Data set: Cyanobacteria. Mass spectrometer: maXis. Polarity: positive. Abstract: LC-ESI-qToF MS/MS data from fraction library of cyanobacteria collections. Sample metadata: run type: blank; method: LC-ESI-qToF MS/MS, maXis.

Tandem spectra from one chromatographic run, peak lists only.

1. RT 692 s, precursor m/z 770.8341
108.078 129
150.127 129
157.084 132
158.964 304
195.005 201
226.952 999
228.959 129
257.099 118
270.974 118
289.728 161
294.961 118
336.210 135
362.923 393
430.918 388
498.901 597
516.244 121
551.022 121
566.881 319
584.520 123
634.861 230
711.678 121
753.363 166

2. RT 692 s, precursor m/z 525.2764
107.969 174
111.120 235
252.964 170
255.923 163
268.302 197
270.319 189
276.105 186
291.234 216
320.869 189
322.862 170
357.117 254
388.839 159
439.145 193
441.183 174
457.189 197
480.512 250
481.522 159
483.362 178
492.549 174
522.304 167
522.598 999
523.599 598

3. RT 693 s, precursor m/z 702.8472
142.939 123
158.965 342
165.014 93
177.131 107
218.923 91
226.952 971
265.958 99
271.083 95
283.049 93
287.159 101
294.942 150
297.015 119
333.959 117
362.925 659
430.913 999
498.904 269
566.893 158
632.595 192
634.869 142
698.520 117
698.992 368
699.501 178

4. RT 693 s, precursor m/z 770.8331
90.978 137
108.082 131
122.096 129
135.116 150
226.950 999
283.273 153
352.196 150
353.228 204
362.924 268
430.914 359
433.927 129
441.291 190
469.932 139
498.901 589
566.888 354
597.301 142
620.403 134
632.597 147
634.875 498
702.857 182
703.851 179
706.626 139

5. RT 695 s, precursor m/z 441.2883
203.076 662
232.975 770
235.916 513
273.055 635
298.158 594
304.985 743
328.136 554
371.160 945
371.194 662
372.157 500
374.864 554
384.383 554
403.360 648
427.302 527
436.213 500
437.240 540
438.242 999
438.515 432
439.226 945
439.344 486

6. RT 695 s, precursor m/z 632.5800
150.124 85
158.963 496
177.115 101
207.129 91
210.121 101
217.932 105
226.951 999
233.909 99
256.964 138
292.968 89
294.941 83
362.926 596
363.933 138
386.294 97
430.916 488
493.126 99
498.903 107
551.591 103
566.956 89
569.314 83
629.876 107
630.451 87

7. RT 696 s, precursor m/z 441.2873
226.946 439
243.126 519
260.069 350
299.166 500
300.245 359
304.977 350
305.154 439
317.067 380
334.207 370
347.165 509
371.169 340
372.155 629
377.150 359
438.241 779
438.505 330
439.239 999
439.324 270
439.496 429

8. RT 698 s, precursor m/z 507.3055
242.937 373
253.281 457
260.965 476
323.174 373
335.022 373
354.235 373
371.164 598
420.889 420
437.238 999
438.241 654
439.020 551
441.300 607
442.301 401
449.009 411
459.210 401
462.352 401
475.287 392
486.363 401
504.309 411
504.832 429
505.294 663
505.322 784

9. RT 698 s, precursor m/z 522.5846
108.080 416
156.942 463
188.097 435
246.108 500
254.293 999
282.303 407
298.344 648
305.165 546
309.337 444
371.160 407
388.854 842
389.901 435
436.497 454
447.189 435
455.317 777
478.321 435
485.775 426
485.815 490
519.311 435
519.351 713
519.583 546
520.563 564

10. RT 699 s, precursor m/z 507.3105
183.213 576
185.895 540
189.089 505
229.061 540
254.282 517
256.260 493
280.080 587
368.958 587
371.161 493
433.233 599
436.858 493
437.236 999
437.869 576
438.241 752
441.294 917
459.220 810
467.255 552
475.776 599
482.336 529
504.830 787
505.188 505
505.306 599

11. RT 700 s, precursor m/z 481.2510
106.066 152
144.078 150
155.122 135
195.001 125
226.956 105
256.263 102
270.211 107
293.169 112
369.119 105
376.292 107
413.271 137
434.329 115
441.301 999
441.738 120
442.301 270
443.295 117
478.139 122
478.385 107
478.516 460
479.143 110
479.256 105
479.518 200

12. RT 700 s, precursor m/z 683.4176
158.962 984
204.095 686
216.100 745
217.063 835
239.959 641
265.971 686
283.267 805
297.279 730
312.297 656
357.075 849
359.041 715
416.077 879
431.079 730
481.898 700
508.967 760
546.997 686
567.374 775
615.357 894
676.329 760
679.521 641
681.366 999
681.488 671

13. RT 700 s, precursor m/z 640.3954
122.100 450
226.955 989
232.972 440
232.994 669
265.965 440
282.327 669
283.267 999
297.286 450
300.966 719
311.301 440
312.034 440
367.034 430
387.190 489
413.252 440
476.924 430
569.305 939
570.322 659
578.449 500
583.865 489
588.389 450
638.381 739
638.679 949

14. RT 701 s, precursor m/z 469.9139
93.857 320
116.053 442
129.984 793
172.116 999
220.171 427
226.953 656
227.963 328
243.946 313
265.962 633
267.102 290
275.112 343
283.223 305
293.087 336
329.193 297
397.181 328
401.937 290
425.281 313
426.287 297
427.356 313
447.912 320
466.804 427
467.342 290

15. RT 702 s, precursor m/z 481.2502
107.968 128
173.081 119
218.120 122
226.952 182
243.941 280
318.120 128
352.293 131
373.221 167
389.967 125
413.222 122
417.218 125
441.297 999
442.300 394
464.523 161
477.519 185
478.280 140
478.518 761
478.750 146
479.213 149
479.249 128
479.356 161
479.513 331

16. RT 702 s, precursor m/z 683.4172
108.074 527
128.148 560
158.960 560
225.049 494
226.957 878
230.941 626
242.930 505
265.128 538
268.959 494
273.156 538
275.932 549
294.007 637
297.270 483
315.099 494
362.878 494
439.194 571
496.295 483
547.459 483
613.348 999
614.344 823
679.671 505
681.311 494

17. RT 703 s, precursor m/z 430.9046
90.983 47
120.981 39
121.029 46
158.962 310
159.965 43
184.895 41
187.238 50
226.950 999
227.954 80
245.047 39
307.155 47
311.299 71
312.290 37
314.192 41
320.876 46
361.227 38
362.933 50
391.115 49
411.316 40
428.311 53
429.247 79
429.315 127

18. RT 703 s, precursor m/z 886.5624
226.951 447
227.089 122
270.976 151
294.936 139
339.043 131
362.918 217
363.937 143
403.971 136
522.262 139
548.263 626
549.268 999
550.280 389
606.277 134
608.287 719
608.345 127
609.287 186
610.291 134
815.515 148
827.563 358
828.572 392
829.587 143
884.725 124

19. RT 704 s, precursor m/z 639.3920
171.068 248
200.098 243
226.952 999
265.966 288
265.994 265
283.262 576
331.229 254
336.925 231
364.930 435
368.977 316
427.261 254
428.059 231
430.921 254
567.895 288
569.308 390
570.322 480
606.404 288
619.268 231
631.890 412
633.402 254
637.636 248
637.876 231

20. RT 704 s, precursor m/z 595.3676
158.966 230
163.000 279
170.093 240
226.954 442
257.274 211
327.156 240
362.930 999
388.857 250
392.932 269
430.909 207
461.037 235
461.948 250
512.208 245
524.883 207
525.291 740
526.288 307
526.329 245
527.300 250
547.322 240
563.838 298
592.605 221
593.513 211

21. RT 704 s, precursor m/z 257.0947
159.093 79
189.080 84
199.122 62
220.900 90
225.144 134
239.148 127
241.153 62
255.148 59
255.200 65
257.098 999

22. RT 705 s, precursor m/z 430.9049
90.976 73
158.963 294
159.966 67
203.965 60
226.952 999
227.075 107
227.958 75
251.147 70
252.875 84
260.084 62
294.935 67
311.292 96
358.212 62
362.927 151
393.264 63
415.249 78
428.297 96
428.360 63
429.181 123
429.242 83
429.314 221
429.383 96

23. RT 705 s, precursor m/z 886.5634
158.964 194
226.954 148
265.960 173
362.928 173
369.130 143
446.905 143
548.269 397
549.273 999
550.279 275
551.280 162
551.325 181
583.881 184
607.283 146
608.285 815
609.293 286
610.290 178
826.572 202
827.571 532
828.567 254
829.571 205
884.488 186
884.819 159

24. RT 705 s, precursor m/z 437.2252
141.165 473
216.938 339
232.979 437
270.980 410
273.058 357
299.119 250
312.294 321
358.954 330
371.166 589
372.166 330
374.276 642
391.356 330
406.716 321
417.035 312
434.213 321
434.283 901
434.723 446
435.202 268
435.252 223
435.307 999

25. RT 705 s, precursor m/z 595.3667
90.976 232
132.987 201
158.970 210
184.894 236
189.062 205
226.954 357
243.130 223
253.062 210
296.329 214
304.970 210
316.196 205
321.871 214
389.852 205
432.920 214
456.321 312
461.035 219
509.281 223
525.289 999
526.290 285
527.303 214
556.533 205
593.683 205

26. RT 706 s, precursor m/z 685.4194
150.124 51
158.961 84
172.069 58
226.952 133
229.083 57
265.971 52
294.827 59
326.851 54
349.203 63
362.921 110
566.903 64
605.901 52
613.363 61
613.399 52
625.793 54
641.669 56
651.944 61
664.459 71
681.487 50
682.013 55
682.446 54
683.433 999

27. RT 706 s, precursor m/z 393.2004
90.976 358
144.978 421
158.965 978
169.049 652
191.087 473
217.105 473
226.949 589
256.276 452
263.162 442
301.093 410
311.127 379
390.263 999
391.183 379
391.270 368

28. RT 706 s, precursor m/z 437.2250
184.887 245
221.117 331
243.117 282
272.916 245
279.162 245
300.967 159
321.854 215
352.162 215
371.172 251
374.260 245
391.289 221
398.976 215
421.207 282
434.286 999
434.338 276
435.219 368
435.297 668

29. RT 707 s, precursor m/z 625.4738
135.001 274
135.017 354
216.923 251
227.951 240
229.052 314
275.269 291
282.316 519
319.136 234
320.873 274
346.216 285
352.900 405
362.924 285
488.867 342
505.449 280
522.587 354
554.357 251
555.431 240
578.368 257
599.428 257
608.559 274
623.377 999
623.521 485

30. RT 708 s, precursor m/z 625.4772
135.006 281
177.054 228
226.957 451
258.284 228
265.961 272
282.317 344
347.294 242
352.805 218
352.897 543
373.217 524
405.200 262
419.828 359
422.898 218
423.125 228
469.189 218
483.354 252
520.587 713
521.579 218
557.867 242
598.491 359
622.644 325
623.377 999

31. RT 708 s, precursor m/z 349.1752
107.966 670
140.110 670
160.134 451
213.010 573
226.952 536
266.140 597
284.819 597
343.780 524
347.138 500
347.176 999
347.220 426
347.279 573

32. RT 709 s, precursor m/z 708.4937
158.965 89
174.997 85
226.951 95
265.955 77
365.895 73
371.169 115
430.909 99
439.197 147
495.266 999
496.271 148
551.326 343
552.333 89
553.351 113
607.387 162
608.391 122
640.293 77
663.454 707
664.452 382
704.696 105
705.117 130
706.498 93
706.806 111

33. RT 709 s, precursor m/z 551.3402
133.081 296
147.002 309
169.044 309
203.053 401
226.957 999
228.261 302
239.068 401
243.126 352
276.170 387
282.314 471
283.320 316
296.332 570
298.340 373
303.147 309
481.259 513
482.252 309
507.571 324
510.755 366
548.336 345
548.572 612
549.216 394
549.342 387

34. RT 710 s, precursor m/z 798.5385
122.094 83
134.119 96
136.111 999
138.121 94
158.964 177
226.951 258
227.961 99
325.065 151
358.125 83
401.938 85
407.194 94
430.914 90
499.919 96
593.919 85
596.894 142
727.450 167
728.453 110
740.688 79
794.563 86
795.471 107
795.532 164
795.694 107

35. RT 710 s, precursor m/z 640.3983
158.963 217
162.998 222
189.122 236
226.954 377
227.955 222
259.116 217
267.958 217
283.262 924
284.268 405
287.162 217
313.177 269
373.217 264
457.324 222
551.619 226
569.313 434
570.309 330
606.898 269
636.431 259
637.387 240
638.386 264
638.636 306
640.407 999

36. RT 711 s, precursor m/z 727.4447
158.963 12
226.956 15
252.870 12
253.889 12
423.964 10
486.906 10
685.436 999
686.436 491
686.537 13
687.440 144
688.449 26
703.444 16
725.464 17
725.694 11

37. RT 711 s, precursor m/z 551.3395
142.060 348
215.090 371
226.255 658
226.951 613
243.939 522
252.967 325
254.283 575
256.263 424
282.316 469
287.150 424
298.347 356
331.175 416
393.173 439
410.175 522
427.261 356
464.515 537
481.266 999
483.266 333
513.398 530
514.319 348
518.343 749
549.466 348

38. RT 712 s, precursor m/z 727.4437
216.917 14
229.001 13
294.687 13
300.969 13
362.933 13
388.860 13
403.940 13
430.924 14
526.957 13
531.332 16
549.495 16
585.314 17
657.344 13
659.389 15
685.434 999
686.436 333
686.603 13
686.953 13
687.441 82
688.437 37
725.023 14
725.675 17

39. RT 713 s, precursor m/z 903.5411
226.951 999
362.925 290
430.914 400
447.904 162
460.218 253
470.297 156
473.239 156
474.944 181
488.229 184
509.038 175
520.240 312
548.271 334
566.879 372
575.265 372
606.288 219
634.875 318
635.278 215
661.294 215
702.862 334
721.357 162
770.855 312
838.842 262

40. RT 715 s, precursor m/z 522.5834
100.038 194
171.061 227
198.971 208
232.153 222
249.224 199
251.021 259
257.102 199
271.322 204
282.283 199
282.316 435
301.014 217
320.342 236
410.062 204
436.476 208
437.237 231
441.294 268
455.312 412
457.282 231
457.818 190
506.523 190
520.324 190
520.549 999

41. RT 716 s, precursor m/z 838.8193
130.161 62
158.964 93
173.080 173
189.084 59
226.952 999
265.954 85
294.935 106
311.279 57
362.930 268
430.915 445
431.920 85
498.898 177
566.886 670
567.898 57
568.885 85
634.876 385
638.286 67
702.863 375
703.864 104
770.852 97
772.483 70
836.573 67

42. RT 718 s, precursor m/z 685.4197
122.101 76
141.989 76
150.135 76
158.965 108
171.061 68
226.953 346
226.995 62
243.950 117
262.121 60
265.973 65
280.264 64
298.293 63
312.302 64
362.935 110
380.951 80
435.218 62
477.916 71
539.789 64
615.502 65
682.420 86
682.712 85
683.437 999

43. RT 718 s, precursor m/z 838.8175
158.966 118
173.080 151
226.953 999
233.152 62
362.925 95
363.885 67
394.240 65
430.910 222
456.160 62
498.894 150
566.889 242
586.448 64
634.876 140
667.813 67
702.868 188
703.897 68
705.513 71
770.859 124
771.485 139
772.476 96
772.560 62
835.646 85

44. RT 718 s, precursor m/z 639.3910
108.082 408
159.966 317
165.022 387
172.117 436
226.955 999
227.955 310
259.126 338
261.129 310
283.257 732
300.966 577
311.301 957
347.982 443
363.925 535
471.119 317
507.144 359
569.317 598
570.320 577
592.971 324
623.646 401
631.948 401
637.386 401
637.530 436

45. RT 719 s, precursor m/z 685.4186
150.125 260
158.962 110
215.093 63
249.146 74
299.063 81
315.174 65
343.139 71
350.831 69
430.912 65
460.250 82
473.099 69
492.558 100
498.907 81
504.922 124
511.220 85
536.345 72
562.159 62
587.759 63
619.424 66
651.340 68
681.760 66
683.436 999

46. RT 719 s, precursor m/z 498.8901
158.964 138
217.108 71
225.023 71
226.952 999
227.051 79
240.138 74
254.283 76
265.972 80
292.956 74
294.936 206
295.940 71
362.925 306
364.025 80
388.861 70
430.917 154
455.315 85
459.341 77
463.286 168
476.964 70
495.568 92
496.328 88
496.559 71

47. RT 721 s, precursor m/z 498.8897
132.153 59
158.963 219
159.967 57
218.915 47
226.952 999
227.960 52
228.965 57
238.248 104
294.937 71
296.947 47
362.927 143
430.908 45
434.948 45
455.309 71
456.117 46
457.320 49
462.776 52
463.787 57
496.349 78
496.820 47
497.250 92
497.307 85

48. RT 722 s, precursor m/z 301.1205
134.004 538
184.891 692
190.018 666
205.132 602
216.920 564
232.980 960
234.930 448
241.243 589
281.078 448
283.193 679
299.111 397
299.144 730
299.218 999
299.265 500
299.345 551

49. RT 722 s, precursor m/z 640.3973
158.962 999
167.007 442
213.115 565
226.950 433
282.320 398
283.260 725
284.270 468
299.239 407
299.997 451
310.321 486
311.299 460
311.925 521
436.947 407
508.142 398
510.563 415
520.569 495
557.233 530
569.307 619
570.331 840
571.331 468
637.388 557
638.619 583

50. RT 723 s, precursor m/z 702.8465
110.096 91
158.963 218
226.950 693
266.965 74
271.078 67
301.203 73
327.931 68
356.902 79
362.925 195
407.290 70
430.910 999
432.917 114
447.904 119
498.900 159
566.893 148
634.621 76
634.858 79
669.463 79
683.516 71
698.993 91
699.598 71
700.673 74

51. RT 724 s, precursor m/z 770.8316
108.081 97
148.081 91
158.963 233
213.952 89
226.950 999
293.291 84
362.924 144
390.247 103
401.929 123
430.912 313
432.917 82
449.907 96
498.896 204
499.918 132
566.889 185
631.456 106
634.867 132
636.894 103
700.846 91
702.848 110
768.514 97
768.643 96

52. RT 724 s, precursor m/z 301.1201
158.965 593
159.199 734
184.887 624
185.889 547
231.088 437
232.983 827
245.078 765
255.057 999
282.309 687
283.174 671
299.138 562
299.215 500

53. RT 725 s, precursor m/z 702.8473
158.963 170
163.939 55
213.987 62
226.953 573
227.949 73
230.930 57
230.981 60
265.971 68
287.948 60
362.927 120
401.935 92
427.883 128
430.916 999
431.911 106
432.903 54
498.901 195
535.510 55
564.222 78
634.882 73
669.484 59
699.630 62
700.625 60

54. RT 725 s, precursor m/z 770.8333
108.082 145
158.021 99
158.965 511
159.986 73
165.004 85
219.097 92
226.951 999
227.953 124
243.176 87
294.940 123
341.320 100
362.924 99
401.934 85
430.835 71
430.911 301
431.927 92
498.906 402
566.890 223
568.370 83
632.622 77
634.876 97
702.852 87

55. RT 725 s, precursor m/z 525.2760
108.080 348
132.985 271
158.961 367
175.082 264
184.891 329
226.953 303
254.283 355
261.109 296
282.319 496
323.281 271
325.079 361
388.862 271
406.219 264
418.256 309
455.288 355
470.298 277
486.375 284
493.557 277
522.331 309
522.593 999
523.283 284
523.600 741

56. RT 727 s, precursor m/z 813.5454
149.891 221
150.128 523
252.882 195
254.953 173
265.960 461
270.973 332
271.213 218
324.901 188
325.138 199
462.248 188
469.925 354
474.950 177
498.894 177
529.290 184
533.257 299
534.253 652
535.273 999
536.270 638
641.167 184
704.890 207
810.816 225
811.698 207

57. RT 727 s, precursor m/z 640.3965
108.078 820
143.127 481
156.074 424
165.019 575
167.009 490
212.094 603
226.957 631
239.972 424
263.153 415
271.154 490
283.257 999
311.294 490
355.071 405
371.163 745
406.786 500
430.917 745
437.796 490
555.325 415
569.321 933
569.364 424
637.355 688
638.675 547

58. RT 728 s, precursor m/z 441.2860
171.001 470
187.062 752
201.040 459
218.915 411
245.110 541
249.070 529
252.876 494
304.974 505
315.185 482
329.172 529
357.151 447
360.159 411
371.157 929
373.149 482
376.242 858
397.415 541
438.237 999
438.291 447
439.247 447
439.296 423

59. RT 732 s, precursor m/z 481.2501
128.961 180
158.976 175
212.032 188
229.004 206
243.941 188
269.246 184
275.910 175
276.939 263
294.937 215
318.131 228
338.268 206
346.209 219
411.139 188
414.276 188
441.299 999
442.299 425
446.284 180
474.289 180
478.300 351
478.738 175
479.204 180
479.253 364

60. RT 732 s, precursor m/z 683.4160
150.121 504
158.962 716
189.048 389
192.142 486
198.957 398
226.955 999
281.935 407
296.981 407
311.292 592
378.910 380
481.992 433
540.588 398
541.185 460
548.865 380
597.328 504
613.394 424
667.518 398
667.590 407
680.990 460
681.273 460
681.415 478
681.533 478
